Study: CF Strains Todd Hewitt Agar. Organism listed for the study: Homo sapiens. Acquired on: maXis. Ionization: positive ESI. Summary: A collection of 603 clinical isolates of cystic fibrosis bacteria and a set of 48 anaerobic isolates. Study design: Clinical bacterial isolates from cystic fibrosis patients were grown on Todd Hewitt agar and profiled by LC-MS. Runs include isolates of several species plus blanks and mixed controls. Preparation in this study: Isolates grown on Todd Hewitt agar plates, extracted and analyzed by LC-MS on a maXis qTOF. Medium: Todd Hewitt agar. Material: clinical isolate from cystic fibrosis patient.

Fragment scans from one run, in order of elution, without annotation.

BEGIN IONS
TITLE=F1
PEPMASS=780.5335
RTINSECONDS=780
663.4560 999
607.3899 609
552.3264 291
664.4643 285
200.1180 239
551.3320 215
495.2755 199
608.3939 195
118.0818 157
496.2645 153
665.4640 149
552.4059 135
206.8717 131
608.4534 129
124.0862 127
607.5368 127
143.9071 121
325.2127 121
END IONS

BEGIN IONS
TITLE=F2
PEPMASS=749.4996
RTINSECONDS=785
495.2622 999
663.4521 698
607.3933 685
551.3306 579
195.0003 464
552.3263 455
747.4790 375
685.4446 349
664.4520 330
87.0531 234
686.4337 234
84.0443 227
276.9325 224
456.8234 218
86.0936 215
88.0885 211
242.2856 211
609.4020 211
END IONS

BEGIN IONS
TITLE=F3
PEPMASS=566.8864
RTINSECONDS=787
226.9516 999
158.9627 240
362.9274 227
162.0487 204
563.3319 182
87.0446 112
294.9279 112
372.1717 109
226.9828 107
296.9461 107
327.3277 105
176.0627 101
301.8977 101
431.8953 99
312.3241 97
497.8293 97
364.9739 96
169.1523 90
END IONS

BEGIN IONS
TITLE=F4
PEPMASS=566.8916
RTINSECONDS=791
226.9506 999
158.9638 635
90.9789 219
184.8851 103
176.0612 88
564.6278 84
228.9531 83
184.9788 81
218.9314 80
226.8673 77
171.1346 76
270.9912 75
107.9702 72
256.9047 72
294.8604 72
162.0508 71
362.9229 71
404.7258 71
END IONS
